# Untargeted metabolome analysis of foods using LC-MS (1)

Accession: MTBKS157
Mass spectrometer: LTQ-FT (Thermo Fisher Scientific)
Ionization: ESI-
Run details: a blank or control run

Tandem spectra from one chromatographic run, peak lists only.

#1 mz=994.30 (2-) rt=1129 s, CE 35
927.80:0.31;971.21:0.22;974.81:1.00;976.51:0.47;984.05:0.54;1932.24:0.36;1953.53:0.25;1974.46:0.24;1975.74:0.16;1981.99:0.14

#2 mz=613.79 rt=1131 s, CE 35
467.80:0.36;507.03:0.10;521.77:0.14;523.70:0.09;567.91:0.40;569.58:0.64;582.15:0.21;590.18:1.00

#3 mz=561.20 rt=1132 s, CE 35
389.12:0.37;454.78:0.23;470.93:0.22;490.17:0.20;498.73:0.19;513.21:0.65;515.00:0.17;516.08:0.33;523.82:0.34;543.46:1.00

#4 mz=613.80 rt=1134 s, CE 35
526.07:0.14;545.82:0.29;568.02:0.22;585.16:0.44;590.30:0.32;595.20:1.00;604.66:0.51

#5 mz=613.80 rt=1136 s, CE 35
499.60:0.28;506.77:0.57;549.14:0.36;551.89:0.27;568.02:0.21;577.01:0.22;578.01:0.38;582.43:1.00;592.32:0.95;596.86:0.34

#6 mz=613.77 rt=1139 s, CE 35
306.06:0.29;525.96:0.15;536.02:0.41;550.05:0.20;551.86:1.00;563.65:0.60;567.98:0.34;586.98:0.74;591.44:0.49;599.63:0.15

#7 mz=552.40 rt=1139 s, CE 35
462.04:0.81;463.66:0.56;475.89:0.36;497.97:1.00;502.40:0.64;505.65:0.69;522.10:0.26;529.28:0.71;535.01:0.87;543.17:0.91

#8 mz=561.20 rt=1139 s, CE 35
386.26:0.06;470.67:0.21;507.91:0.09;516.98:0.14;517.85:0.21;533.57:0.10;537.84:0.16;538.86:0.04;542.87:0.09;552.40:1.00

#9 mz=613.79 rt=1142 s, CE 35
524.16:0.24;530.95:0.51;567.96:0.82;569.60:0.22;577.73:0.23;581.18:0.45;586.00:0.19;590.41:0.29;595.67:0.24;604.71:1.00

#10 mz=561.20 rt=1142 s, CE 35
432.53:0.32;472.80:0.31;487.96:0.60;516.95:0.86;517.72:0.89;528.68:0.42;534.19:0.82;538.41:1.00;543.10:0.24;552.92:0.38

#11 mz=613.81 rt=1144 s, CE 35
549.99:0.48;567.94:1.00;570.75:0.67;576.60:0.43;581.78:0.34;583.96:0.16;590.69:0.21;596.65:0.23;604.60:0.23;605.35:0.82

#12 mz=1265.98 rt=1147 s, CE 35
470.16:0.05;827.79:0.06;1006.18:0.09;1105.99:1.00;1197.42:0.05;1234.58:0.10

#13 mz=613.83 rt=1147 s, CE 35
536.83:0.85;545.93:0.17;566.67:0.16;567.73:0.76;570.10:1.00;590.27:0.25;595.82:0.75

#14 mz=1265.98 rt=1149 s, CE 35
1005.99:0.35;1105.96:1.00;1219.28:0.08

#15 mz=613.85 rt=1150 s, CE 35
525.28:0.16;551.86:0.29;565.57:0.15;567.74:1.00;583.33:0.40;587.48:0.66;590.35:0.97;591.75:0.27;593.09:0.83;595.39:0.70

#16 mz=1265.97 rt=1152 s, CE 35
894.11:0.09;905.96:0.10;1006.07:0.06;1106.06:1.00;1206.50:0.15;1219.85:0.18

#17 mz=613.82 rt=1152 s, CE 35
436.22:0.49;523.59:0.44;529.97:0.50;566.93:0.68;569.73:1.00;585.84:0.39;590.36:0.78;592.42:0.69;598.27:0.94;603.76:0.65

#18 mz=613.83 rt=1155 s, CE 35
307.86:0.71;511.55:0.71;539.50:0.39;542.64:1.00;567.21:0.31;568.28:0.36;595.81:0.31;605.00:0.44

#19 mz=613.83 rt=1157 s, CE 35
541.58:0.20;567.65:0.99;568.73:0.29;569.55:0.22;590.42:1.00;596.38:0.44

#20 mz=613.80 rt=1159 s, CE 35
523.83:0.33;545.93:0.12;567.89:0.34;569.49:1.00;570.97:0.12;578.46:0.27;595.22:0.11;597.73:0.12;604.75:0.20;606.11:0.07

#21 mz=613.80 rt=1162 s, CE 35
521.61:0.11;523.74:1.00;528.02:0.13;551.40:0.38;567.85:0.39;569.79:0.15;581.75:0.93;590.00:0.24;594.74:0.14;595.67:0.27

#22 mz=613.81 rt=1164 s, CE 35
523.92:0.29;569.83:1.00;577.69:0.53;595.66:0.51;604.63:0.10

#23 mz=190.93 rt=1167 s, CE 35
146.88:1.00;172.68:0.03

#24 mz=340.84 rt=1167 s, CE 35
116.95:0.03;251.20:0.04;278.19:0.13;288.84:0.04;294.87:0.34;296.89:1.00;312.82:0.21;322.92:0.23;325.74:0.10;331.83:0.12

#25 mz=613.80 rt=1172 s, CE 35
500.80:0.25;515.50:0.52;532.90:0.46;552.78:0.86;567.81:1.00;583.44:0.56;596.20:0.54;602.97:0.56;604.27:0.72;605.41:0.26

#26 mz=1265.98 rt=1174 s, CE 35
1005.91:0.04;1105.99:1.00

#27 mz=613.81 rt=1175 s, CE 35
335.98:0.76;562.05:0.19;567.99:1.00;570.01:0.47;583.63:0.52;591.21:0.15

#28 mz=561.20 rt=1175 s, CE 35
414.93:0.16;470.89:0.71;515.02:1.00;515.97:0.56;516.87:0.18;519.77:0.21;525.55:0.27;529.89:0.57;531.79:0.35;542.84:0.37

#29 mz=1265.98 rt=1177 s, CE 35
470.02:0.04;1006.17:0.17;1105.98:1.00;1248.03:0.06

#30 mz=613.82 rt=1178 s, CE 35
550.13:0.23;567.77:0.47;568.82:0.53;570.07:0.51;591.17:0.85;593.44:0.84;595.65:0.18;604.72:1.00;605.72:0.46;613.88:0.75
